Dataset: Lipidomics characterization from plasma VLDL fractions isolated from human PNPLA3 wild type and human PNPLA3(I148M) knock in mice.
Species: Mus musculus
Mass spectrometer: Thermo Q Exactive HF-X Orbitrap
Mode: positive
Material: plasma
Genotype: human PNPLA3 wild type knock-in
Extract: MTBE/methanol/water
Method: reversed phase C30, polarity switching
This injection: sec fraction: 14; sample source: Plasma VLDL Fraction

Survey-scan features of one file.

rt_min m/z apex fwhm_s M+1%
21.08 996.8438 8.4e5 13 40
21.08 912.8015 6.1e5 23 74
21.08 679.5752 5.6e5 16 53
21.08 310.2349 4.8e5 25 -
21.10 903.7420 2.9e6 6 70
21.10 217.1047 1.3e6 477 -
21.11 898.7867 2.5e7 6 65
21.11 969.8241 1.9e6 6 67
21.14 872.7714 7.4e6 5 52
21.14 950.8166 3.9e6 17 59
21.17 900.8373 1.8e7 3 61
21.17 834.7541 1.5e7 6 59
21.17 570.5473 4.5e6 6 48
21.17 207.4512 2.4e6 5 -
21.17 872.8423 1.9e6 6 59
21.17 856.8097 1.8e6 5 66
21.17 523.4719 1.5e6 6 35
21.17 207.7019 1.4e6 4 -
21.17 833.7465 1.1e6 5 -
21.17 227.1139 8.9e5 444 -
21.17 921.8151 7.8e5 5 -
21.17 827.7870 7.6e5 5 -
21.17 246.1277 6.4e5 14 -
21.17 257.1244 5.7e5 138 -
21.17 204.1173 5.5e5 10 -
21.18 829.7993 2.9e8 6 56
21.18 828.7933 1.8e7 5 -
21.18 231.1088 3.9e6 509 11
21.18 207.4449 2.5e6 6 15
21.18 885.8236 1.7e6 5 47
21.18 850.7281 1.7e6 5 62
21.18 882.8258 1.5e6 5 85
21.18 207.6957 1.4e6 5 -
21.18 871.8447 1.4e6 5 -
21.18 986.9097 1.3e6 4 63
21.18 454.3741 1.2e6 475 -
21.18 899.8321 1.1e6 4 -
21.18 897.8406 9.5e5 4 49
21.18 896.8419 8.6e5 5 -
21.18 936.8019 6.8e5 6 58
21.18 277.2385 5.2e5 73 -
21.18 415.2112 4.7e5 10 -
21.20 224.8760 6.5e5 6 -
21.20 203.1390 4.7e5 11 -
21.21 483.4088 5.0e5 554 -
21.21 409.2548 4.7e5 10 -
21.21 213.0981 4.7e5 19 -
21.23 900.8013 1.3e8 6 65
21.23 971.8393 8.8e6 6 66
21.23 822.7553 6.8e6 6 64
21.23 905.7576 5.1e6 6 64
21.23 225.1952 1.3e6 6 -
21.23 699.6041 1.2e6 26 -
21.23 225.2022 9.8e5 6 -
21.23 225.4461 9.0e5 6 -
21.23 224.8789 8.2e5 6 -
21.23 439.3825 7.4e5 100 -
21.23 225.4528 6.5e5 7 -
21.23 411.3512 5.2e5 389 -
21.23 393.3202 5.1e5 105 -
21.23 729.6562 4.6e5 13 -
21.24 366.3214 2.8e6 480 -
21.24 953.8285 1.3e6 5 63
21.24 956.8293 7.4e5 3 -
21.24 967.8427 7.2e5 5 -
21.24 229.1547 5.1e5 396 -
21.26 681.6510 5.0e6 335 53
21.26 941.8293 2.5e6 5 67
21.26 917.8292 2.2e6 6 65
21.26 930.8128 1.6e6 7 57
21.26 1031.8987 1.2e6 6 70
21.26 796.7400 8.6e5 6 -
21.26 578.5226 8.5e5 5 -
21.26 306.2716 6.6e5 12 -
21.26 959.8434 4.8e5 7 -
21.26 970.8561 4.5e5 5 -
21.27 874.7867 4.1e8 6 60
21.27 945.8235 2.7e7 6 67
21.27 879.7413 1.6e7 8 60
21.27 218.6983 3.3e6 5 19
21.27 218.6914 3.3e6 6 20
21.27 601.5186 2.3e6 5 39
21.27 575.5034 2.1e6 6 34
21.27 218.9422 2.1e6 6 -
21.27 895.7157 1.9e6 7 71
21.27 218.9490 1.9e6 6 -
21.27 875.6889 1.5e6 4 -
21.27 916.8335 1.4e6 6 -
21.27 577.5176 1.4e6 6 -
21.27 333.2995 6.7e5 9 -
21.27 790.6865 6.5e5 270 -
21.27 976.8528 5.6e5 4 -
21.29 380.3371 9.2e5 401 -
21.29 915.8156 6.7e5 8 -
21.29 995.7957 5.0e5 7 84
21.30 848.7708 5.7e7 5 58
21.30 919.8062 3.8e6 5 66
21.30 747.5228 5.9e5 22 -
21.31 926.8169 1.2e7 6 71
21.31 853.7263 4.5e6 5 44
21.31 367.3248 7.1e5 301 -
21.31 785.6724 6.7e5 5 -
21.31 745.6559 6.3e5 199 -
21.31 212.1879 5.5e5 7 -
21.33 931.7715 7.1e5 5 -
21.34 337.1045 5.0e5 86 -
21.39 723.6592 1.2e6 6 53
21.40 976.8339 7.8e5 7 78
21.42 862.7867 5.1e6 5 58
21.42 327.2504 2.3e6 20 -
21.42 952.8320 1.9e6 11 57
21.42 355.2816 8.1e5 21 -
21.42 709.6134 4.7e5 18 -
21.43 950.8179 2.7e6 7 61
21.43 867.7417 7.0e5 6 53
21.45 836.7709 1.6e6 6 56
21.46 914.8180 1.2e6 6 66
21.49 888.8025 4.7e6 6 66
21.49 924.8024 2.2e6 6 62
21.49 688.6397 4.6e5 18 -
21.51 810.7554 6.7e5 6 66
21.51 893.7582 5.9e5 6 71
21.51 215.1254 5.7e5 19 -
21.58 942.8487 7.0e5 9 -
21.60 907.7727 4.9e6 6 56
21.60 723.6600 1.3e6 6 54
21.60 369.3515 6.5e5 6 31
21.60 932.7771 4.5e5 5 -
21.61 902.8177 7.4e7 6 65
21.61 926.8178 9.4e6 5 65
21.61 973.8548 4.6e6 6 60
21.61 424.3633 1.0e6 722 -
21.61 225.6992 6.5e5 6 -
21.61 225.7061 4.9e5 6 -
21.63 603.5346 1.7e6 5 41
21.63 918.8447 5.6e5 6 -
21.64 876.8023 2.2e8 6 61
21.64 900.8023 4.8e6 6 61
21.64 219.2023 1.6e6 6 -
21.64 919.8456 1.2e6 6 61
21.64 897.7310 9.9e5 7 74
21.64 219.4530 9.4e5 6 -
21.64 997.8128 5.7e5 7 82
21.65 947.8391 1.4e7 6 63
21.65 881.7570 1.2e7 7 58
21.65 219.1954 2.1e6 6 19
21.65 577.5185 2.1e6 7 41
21.65 219.4462 1.3e6 6 -
21.65 943.8449 1.0e6 8 92
21.65 932.8281 1.0e6 7 54
21.65 1033.9125 8.3e5 5 56
21.65 999.8699 7.4e5 7 57
21.65 774.6922 5.4e5 152 -
21.65 224.8768 5.2e5 9 -
21.67 928.8326 1.2e7 6 69
21.67 245.1245 4.4e6 641 -
21.67 281.1355 5.1e5 316 -
21.68 850.7866 4.4e7 6 58
21.68 921.8228 2.6e6 6 68
21.70 855.7423 3.3e6 6 58
21.70 933.7871 6.0e5 8 70
21.73 714.6191 5.9e5 6 -
21.74 824.7709 7.5e6 5 55
21.74 954.8492 9.2e5 6 67
21.74 829.7262 8.1e5 5 48
21.83 916.8337 1.0e6 13 55
21.86 707.6067 3.3e6 63 -
21.86 890.8182 3.3e6 6 64
21.90 709.6137 4.8e5 62 -
21.92 864.8022 1.4e6 7 59
21.92 944.8648 1.1e6 7 53
21.93 328.2540 5.0e5 65 -
21.97 369.3516 8.9e5 7 35
21.97 838.7868 6.8e5 7 62
21.97 690.6191 6.0e5 5 56
21.97 517.2566 5.1e5 64 -
21.99 834.7923 5.2e5 5 66
22.02 930.8493 4.5e6 12 60
22.02 954.8484 6.6e5 6 -
22.06 909.7893 1.4e6 6 56
22.08 904.8338 1.4e7 6 61
22.08 956.8647 1.9e6 6 59
22.08 975.8706 9.1e5 6 56
22.09 271.1515 2.3e6 87 -
22.09 343.1727 1.9e6 65 -
22.09 250.1777 9.5e5 86 -
22.09 928.8340 8.0e5 6 62
22.09 310.2351 6.2e5 85 -
22.12 878.8182 1.1e7 6 62
22.12 883.7733 1.0e6 5 66
22.12 949.8549 7.1e5 6 64
22.17 213.1962 5.1e5 222 -
22.20 852.8024 3.6e6 5 62
22.23 722.5894 4.8e5 64 -
22.27 721.5859 9.1e5 64 -
22.29 918.8496 4.8e5 9 74
22.30 374.3029 4.8e5 65 -
22.33 369.3516 1.9e6 5 31
22.33 666.6195 9.1e5 5 -
22.33 892.8338 6.9e5 6 67
22.35 667.6178 6.4e5 9 35
22.35 376.3187 5.7e5 64 -
22.35 836.8080 4.6e5 6 57
22.38 888.8386 5.0e5 7 62
22.39 958.8805 5.6e5 7 90
22.41 866.8179 5.1e5 6 52
22.44 862.8231 9.4e5 6 66
22.45 932.8649 1.8e6 7 72
22.45 408.3086 1.3e6 65 -
22.48 705.6390 6.1e5 64 -
22.53 906.8494 2.1e6 8 66
22.55 254.0941 5.7e5 239 -
22.57 255.1062 9.6e5 85 -
22.57 760.6665 5.9e5 82 -
22.58 275.1234 4.9e5 64 -
22.60 285.1308 8.6e5 87 -
22.61 880.8336 1.4e6 6 60
22.63 679.5756 6.8e5 61 -
22.64 723.6018 1.0e7 87 49
22.64 704.6356 2.4e6 65 -
22.64 708.6100 1.7e6 62 -
22.74 226.1802 7.6e5 255 -
22.74 474.3904 5.8e5 201 32
22.76 311.0451 1.0e6 387 -
22.76 864.8387 8.9e5 6 57
22.76 408.3684 5.9e5 607 -
22.77 675.6784 3.1e7 6 50
22.77 228.1959 3.3e6 214 -
22.77 674.6723 2.1e6 5 -
22.77 438.3790 2.1e6 727 -
22.77 391.2839 2.0e6 8 27
22.77 349.2947 1.8e6 377 -
22.77 243.2109 1.6e6 6 26
22.77 257.2263 1.4e6 6 22
22.77 702.6518 9.6e5 13 -
22.77 259.2419 9.4e5 5 -
22.77 746.7149 8.1e5 7 57
22.77 718.6470 7.1e5 13 50
22.77 244.1908 7.1e5 241 -
22.77 219.2108 6.9e5 5 -
22.77 229.1945 5.6e5 4 -
22.77 201.1639 4.6e5 5 -
22.79 369.3515 1.6e8 6 30
22.79 701.6196 1.4e7 283 49
22.79 422.3416 4.2e6 8 35
22.79 338.3416 4.0e6 17 26
22.79 322.2951 3.5e6 143 21
22.79 1026.9964 3.3e6 6 74
22.79 305.2685 2.8e6 22 -
22.79 394.3506 1.8e6 466 39
22.79 215.1798 1.0e6 4 -
22.79 680.6341 1.0e6 7 -
22.79 287.2732 8.7e5 5 -
22.79 386.3777 8.5e5 6 33
22.79 203.1795 7.7e5 6 -
22.79 683.6090 7.5e5 25 -
22.79 247.2419 7.1e5 5 -
22.79 377.3260 7.0e5 333 -
22.79 268.0143 6.8e5 450 -
22.79 233.2263 6.5e5 6 -
22.79 273.2576 6.5e5 5 -
22.79 271.2266 5.7e5 17 -
22.79 270.2427 5.4e5 17 -
22.79 227.2117 5.0e5 13 -
22.79 419.3156 4.9e5 7 -
22.79 217.1951 4.6e5 5 -
22.79 205.1951 4.6e5 5 -
22.80 685.6247 7.6e6 222 46
22.80 663.4540 1.9e6 8 48
22.80 410.3477 1.8e6 481 -
22.80 984.8782 1.6e6 250 -
22.80 657.5933 1.5e6 10 42
22.80 680.4807 1.2e6 9 48
22.80 436.3574 1.2e6 9 41
22.80 350.3263 1.2e6 345 22
22.80 668.6370 8.6e5 5 69
22.80 666.6592 7.6e5 222 -
22.80 282.2790 7.6e5 13 -
22.80 336.3108 6.1e5 12 -
22.80 231.1591 5.3e5 14 -
22.80 239.1271 4.8e5 17 -
22.80 336.3257 4.7e5 23 -
22.80 277.1283 4.6e5 10 -
22.82 303.1801 8.7e5 9 -
22.82 236.1870 7.5e5 11 -
22.82 304.2493 4.9e5 146 -
22.82 700.6066 4.8e5 33 -
22.85 250.9878 1.1e6 511 -
22.85 773.6886 8.9e5 334 -
22.87 890.8543 6.5e5 7 71
22.93 934.8799 4.8e5 9 59
22.93 413.2661 4.5e5 149 -
23.08 908.8646 4.7e5 7 57
23.24 892.8699 5.5e5 9 72
23.27 215.0791 5.1e5 147 -
23.43 443.1830 4.8e5 144 -
23.81 213.1096 4.7e5 157 -
23.82 253.0907 5.8e6 388 -
23.82 271.1515 2.5e6 154 -
23.82 985.8845 8.2e5 221 -
23.84 268.1098 5.7e5 317 -
23.93 679.5755 8.0e5 146 -
23.93 339.1390 4.5e5 196 -
23.94 517.2565 5.3e5 146 -
23.97 739.5731 5.1e5 136 -
24.00 267.1063 5.6e6 390 -
24.10 255.1062 1.1e6 149 -
24.17 709.6136 5.8e5 145 -
24.29 376.3185 5.6e5 147 -
24.45 760.6661 6.5e5 144 -
24.55 704.6355 2.7e6 146 31
24.58 234.0973 7.9e5 790 -
24.60 724.6050 5.8e6 146 26
24.71 299.1097 4.8e5 152 -
24.74 707.6066 4.0e6 146 49
24.74 688.6399 5.7e5 146 -
24.76 310.2351 6.7e5 146 -
24.90 722.5894 5.8e5 147 -
24.95 215.1254 5.8e5 158 -
24.96 723.6017 1.1e7 147 -
24.96 703.6314 5.9e6 147 -
24.96 285.1308 9.5e5 154 -
24.96 786.6844 5.5e5 146 -
24.98 1005.8577 1.5e6 146 69
25.08 343.1726 2.1e6 149 -
25.21 408.3085 1.5e6 147 -
25.21 721.5859 1.1e6 147 -
25.21 250.1777 1.0e6 147 -
25.21 1007.8643 4.6e5 139 -
25.27 205.1296 1.5e6 246 -
25.28 327.2504 3.3e6 150 19
25.28 303.1175 1.7e6 155 13
25.28 275.1233 6.7e5 149 -
25.28 341.2661 4.7e5 152 -
25.30 202.1299 1.4e6 288 -
25.30 355.2817 1.1e6 149 21
25.30 297.1220 4.6e5 52 -
25.31 225.0958 5.2e6 153 9
25.31 217.1047 1.7e6 158 -
25.31 371.2768 1.5e6 19 25
25.31 281.1971 1.2e6 12 -
25.31 206.1038 1.1e6 14 -
25.31 253.1271 8.4e5 17 -
25.31 241.0957 5.9e5 31 -
25.31 415.3034 5.7e5 13 -
25.31 243.1815 4.7e5 152 -
25.33 239.1115 2.0e7 7 9
25.33 203.1139 6.4e6 12 8
25.33 201.1347 6.3e6 8 10
25.33 209.1019 5.0e6 9 7
25.33 253.1659 3.9e6 6 15
25.33 273.1669 1.8e6 8 -
25.33 208.1194 1.3e6 17 -
25.33 215.1504 1.2e6 9 -
25.33 399.3083 7.5e5 21 -
25.33 213.0871 6.4e5 7 -
25.33 283.1764 5.7e5 12 -
25.33 361.2327 5.2e5 8 -
25.33 443.3348 5.1e5 9 -
25.33 277.1405 4.9e5 26 -
25.33 258.1561 4.7e5 8 -
25.33 214.1299 4.6e5 18 -
25.33 244.1405 4.6e5 9 -
25.34 217.1296 1.5e7 8 9
25.34 239.1501 4.3e6 7 12
25.34 213.1346 2.2e6 7 9
25.34 255.0853 1.4e6 9 -
25.34 267.2179 1.0e6 22 -
25.34 279.2542 9.7e5 280 -
25.34 279.2178 9.3e5 11 -
25.34 251.1115 8.2e5 154 -
25.34 301.1617 7.7e5 8 -
25.34 311.1440 7.6e5 7 -
25.34 289.1615 6.5e5 6 -
25.34 226.1913 5.7e5 10 -
25.34 270.1560 5.5e5 7 -
25.34 279.1815 5.4e5 12 -
25.34 231.1452 5.4e5 18 -
25.34 277.2386 5.3e5 17 -
25.34 295.2492 5.1e5 10 -
25.34 221.1012 4.8e5 10 -
25.36 225.1347 9.1e6 6 10
25.36 226.9515 3.0e6 6 -
25.36 205.1449 2.7e6 6 13
25.36 315.1775 2.4e6 7 -
25.36 331.1723 2.2e6 6 -
25.36 223.1186 1.9e6 8 -
25.36 227.1502 1.8e6 10 -
25.36 353.1544 1.7e6 7 -
25.36 211.1917 1.6e6 13 11
25.36 229.1296 1.5e6 16 -
25.36 253.2022 1.3e6 12 -
25.36 337.1602 1.3e6 7 -
25.36 241.1659 1.1e6 28 -
25.36 267.1815 1.0e6 12 -
25.36 323.1452 9.9e5 8 -
25.36 329.1931 9.0e5 6 -
25.36 294.9389 8.4e5 5 -
25.36 269.1608 8.2e5 10 -
25.36 255.1815 8.2e5 28 -
